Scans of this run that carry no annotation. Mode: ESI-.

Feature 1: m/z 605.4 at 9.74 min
126.9 = 350 / 241.2 = 128 / 255.2 = 138 / 349.2 = 148 / 363.2 = 168 / 363.2 = 141 / 397.6 = 131 / 605.4 = 999

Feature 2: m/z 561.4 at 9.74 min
126.9 = 163 / 213.2 = 173 / 227.2 = 822 / 228.2 = 284 / 241.2 = 510 / 319.2 = 173 / 333.2 = 184 / 561.4 = 999

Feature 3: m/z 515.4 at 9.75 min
515.4 = 999

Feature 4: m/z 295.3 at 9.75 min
236.1 = 29 / 295.3 = 999

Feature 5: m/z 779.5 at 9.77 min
126.9 = 48 / 779.5 = 999

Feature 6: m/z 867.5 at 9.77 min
126.9 = 537 / 235.1 = 114 / 491.3 = 98 / 867.5 = 999

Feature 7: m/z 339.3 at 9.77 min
339.3 = 999

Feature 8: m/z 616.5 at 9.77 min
253.2 = 68 / 283.3 = 107 / 363.2 = 227 / 364.2 = 114 / 374.2 = 101 / 531.4 = 257 / 532.4 = 80 / 601.5 = 231 / 602.5 = 65 / 616.5 = 999

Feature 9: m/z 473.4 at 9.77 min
473.4 = 999

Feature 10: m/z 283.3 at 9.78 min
282.3 = 243 / 283.3 = 999

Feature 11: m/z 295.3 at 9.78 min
295.3 = 999

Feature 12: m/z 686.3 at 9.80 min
126.9 = 222 / 312.3 = 999 / 313.0 = 152 / 313.3 = 361 / 496.3 = 193 / 516.3 = 146 / 641.6 = 989 / 642.6 = 124

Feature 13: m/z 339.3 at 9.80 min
339.3 = 999

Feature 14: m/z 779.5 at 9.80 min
126.9 = 115 / 779.5 = 999

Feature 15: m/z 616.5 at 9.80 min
283.3 = 122 / 363.2 = 274 / 364.2 = 82 / 374.2 = 78 / 531.4 = 193 / 601.5 = 185 / 602.1 = 105 / 602.5 = 74 / 614.5 = 165 / 616.5 = 999 / 616.5 = 140

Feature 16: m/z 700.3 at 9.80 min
305.0 = 75 / 312.3 = 999 / 313.3 = 151 / 369.3 = 187 / 456.3 = 193 / 476.3 = 102 / 496.3 = 103 / 516.3 = 120 / 517.3 = 97 / 540.3 = 90 / 606.4 = 75 / 641.6 = 414 / 642.6 = 205 / 654.6 = 114

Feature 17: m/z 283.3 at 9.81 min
221.1 = 188 / 283.3 = 999

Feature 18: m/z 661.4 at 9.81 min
126.9 = 195 / 363.2 = 125 / 531.4 = 425 / 601.5 = 669 / 617.5 = 999 / 661.5 = 382

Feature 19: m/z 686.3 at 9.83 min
312.3 = 193 / 312.3 = 999 / 313.3 = 155 / 343.0 = 166 / 391.0 = 216 / 476.3 = 174 / 496.3 = 288 / 641.6 = 919 / 642.6 = 284

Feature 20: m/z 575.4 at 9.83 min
241.2 = 999 / 242.2 = 145 / 333.2 = 185 / 575.4 = 902

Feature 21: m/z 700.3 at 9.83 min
126.9 = 54 / 265.0 = 65 / 305.0 = 82 / 312.3 = 999 / 313.3 = 216 / 314.3 = 44 / 369.3 = 82 / 370.3 = 60 / 456.3 = 105 / 476.3 = 170 / 496.3 = 141 / 516.3 = 130 / 540.3 = 70 / 641.6 = 382 / 642.6 = 47 / 642.6 = 83

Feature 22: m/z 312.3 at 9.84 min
170.8 = 999

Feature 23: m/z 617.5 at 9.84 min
363.2 = 885 / 364.2 = 263 / 531.4 = 574 / 532.4 = 451 / 601.5 = 583 / 602.5 = 315 / 617.5 = 999

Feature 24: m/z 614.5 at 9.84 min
281.2 = 260 / 282.3 = 281 / 283.3 = 999 / 535.3 = 210 / 614.5 = 904

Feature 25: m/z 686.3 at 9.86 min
312.3 = 999 / 313.3 = 162 / 343.0 = 91 / 353.3 = 93 / 416.3 = 102 / 476.3 = 167 / 641.6 = 651 / 642.6 = 217 / 684.5 = 112

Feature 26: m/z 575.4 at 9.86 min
227.2 = 57 / 241.2 = 987 / 242.2 = 118 / 333.2 = 251 / 334.2 = 46 / 575.4 = 999

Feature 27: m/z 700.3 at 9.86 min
312.3 = 999 / 313.3 = 151 / 314.3 = 51 / 456.3 = 86 / 476.3 = 126 / 496.3 = 141 / 516.3 = 107 / 517.3 = 66 / 641.6 = 263 / 642.6 = 67

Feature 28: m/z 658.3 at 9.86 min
126.9 = 999 / 312.3 = 558 / 448.2 = 602

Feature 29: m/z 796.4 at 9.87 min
126.9 = 309 / 668.5 = 226 / 794.5 = 203 / 796.4 = 999

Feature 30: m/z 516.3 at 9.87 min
126.9 = 655 / 473.4 = 999

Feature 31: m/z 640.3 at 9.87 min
161.1 = 999 / 266.8 = 368 / 312.3 = 354 / 316.1 = 347

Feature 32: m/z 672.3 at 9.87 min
284.3 = 927 / 285.3 = 429 / 305.0 = 135 / 339.3 = 999 / 340.3 = 786 / 448.2 = 128 / 469.2 = 147 / 488.3 = 128 / 670.5 = 160

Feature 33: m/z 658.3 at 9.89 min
126.9 = 888 / 140.1 = 619 / 284.3 = 951 / 312.3 = 999 / 313.3 = 698 / 611.3 = 666

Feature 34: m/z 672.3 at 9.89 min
282.3 = 103 / 284.3 = 999 / 285.0 = 91 / 285.3 = 91 / 339.3 = 505 / 340.3 = 407 / 429.2 = 107 / 448.2 = 130 / 449.2 = 85 / 468.3 = 89 / 488.3 = 261 / 534.3 = 103 / 672.5 = 89

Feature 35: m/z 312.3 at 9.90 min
221.1 = 999

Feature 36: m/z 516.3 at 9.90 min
211.2 = 869 / 473.4 = 999

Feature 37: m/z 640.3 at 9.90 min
161.1 = 999 / 283.3 = 770 / 312.3 = 336 / 582.5 = 290

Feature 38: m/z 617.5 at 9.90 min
126.9 = 202 / 127.0 = 197 / 145.0 = 212 / 181.8 = 197 / 283.3 = 893 / 284.3 = 676 / 285.3 = 227 / 363.2 = 959 / 364.2 = 494 / 462.1 = 207 / 531.4 = 494 / 532.4 = 424 / 601.5 = 494 / 602.5 = 318 / 603.5 = 368 / 615.4 = 192 / 617.5 = 999

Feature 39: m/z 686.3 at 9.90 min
283.3 = 135 / 301.6 = 71 / 312.3 = 999 / 313.3 = 264 / 314.3 = 88 / 456.3 = 120 / 476.3 = 137 / 496.3 = 208 / 497.3 = 88 / 517.3 = 71 / 641.6 = 617 / 642.6 = 161 / 686.2 = 84

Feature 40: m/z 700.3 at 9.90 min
305.0 = 42 / 312.3 = 999 / 313.3 = 246 / 456.3 = 106 / 476.3 = 136 / 477.3 = 58 / 496.3 = 102 / 497.3 = 82 / 516.3 = 184 / 540.3 = 45 / 560.3 = 47 / 641.6 = 145 / 642.6 = 74

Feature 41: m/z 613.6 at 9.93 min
283.3 = 999 / 284.3 = 177

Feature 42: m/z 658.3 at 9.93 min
126.9 = 303 / 245.0 = 240 / 283.3 = 266 / 284.3 = 999 / 285.3 = 297 / 391.2 = 266

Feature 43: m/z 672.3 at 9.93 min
239.3 = 159 / 265.0 = 159 / 284.3 = 999 / 285.3 = 293 / 310.2 = 159 / 339.3 = 376 / 340.3 = 451 / 468.3 = 159 / 485.4 = 234

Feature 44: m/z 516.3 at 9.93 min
515.4 = 999

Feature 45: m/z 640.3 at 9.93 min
161.1 = 370 / 217.0 = 190 / 283.3 = 999 / 311.3 = 255 / 312.3 = 240

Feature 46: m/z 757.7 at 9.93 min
283.3 = 999 / 284.3 = 147 / 473.4 = 47

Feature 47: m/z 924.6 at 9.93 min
283.3 = 999 / 284.3 = 156

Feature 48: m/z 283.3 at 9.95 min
262.1 = 5 / 283.3 = 999

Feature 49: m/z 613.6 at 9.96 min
283.3 = 999 / 284.3 = 166

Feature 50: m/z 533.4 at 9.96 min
126.9 = 280 / 473.4 = 999 / 474.4 = 497 / 475.4 = 117

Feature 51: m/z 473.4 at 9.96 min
219.1 = 275 / 473.4 = 999

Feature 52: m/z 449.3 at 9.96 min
363.2 = 999 / 365.2 = 172 / 433.3 = 551 / 434.3 = 169

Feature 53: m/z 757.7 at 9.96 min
283.3 = 999 / 284.3 = 198 / 473.4 = 68

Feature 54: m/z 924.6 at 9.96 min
283.3 = 999 / 284.3 = 251

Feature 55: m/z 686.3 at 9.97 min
126.9 = 73 / 312.3 = 999 / 313.3 = 218 / 436.3 = 66 / 456.3 = 124 / 476.3 = 200 / 477.3 = 98 / 516.3 = 180 / 641.6 = 286 / 642.6 = 134

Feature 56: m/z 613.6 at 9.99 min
283.3 = 999 / 284.3 = 176

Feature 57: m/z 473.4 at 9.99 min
473.4 = 999

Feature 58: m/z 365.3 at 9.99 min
219.1 = 307 / 220.0 = 195 / 305.2 = 610 / 365.2 = 402 / 365.3 = 999

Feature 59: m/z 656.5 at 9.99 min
126.9 = 142 / 179.0 = 101 / 312.3 = 369 / 374.2 = 363 / 656.5 = 158 / 656.5 = 999

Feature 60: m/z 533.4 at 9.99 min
126.9 = 130 / 457.4 = 49 / 473.4 = 999 / 474.4 = 305 / 475.4 = 102 / 533.4 = 57

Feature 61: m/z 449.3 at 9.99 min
363.2 = 999 / 364.2 = 251 / 433.3 = 855 / 434.3 = 340

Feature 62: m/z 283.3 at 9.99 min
266.3 = 6 / 283.3 = 999

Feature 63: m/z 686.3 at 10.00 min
312.3 = 999 / 313.3 = 215 / 456.3 = 84 / 497.3 = 74 / 516.3 = 80 / 641.6 = 522 / 642.6 = 225

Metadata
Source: Asparagopsis taxiformis
Acquired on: Bruker timsTOF
Sample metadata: material: gametophyte thalli; time: Winter; sampling year: 2022; chromatography: Reversed phase; Phenomenex Kinetex C18 (50 x 2.1mm,1.7um); temp: 21
Project: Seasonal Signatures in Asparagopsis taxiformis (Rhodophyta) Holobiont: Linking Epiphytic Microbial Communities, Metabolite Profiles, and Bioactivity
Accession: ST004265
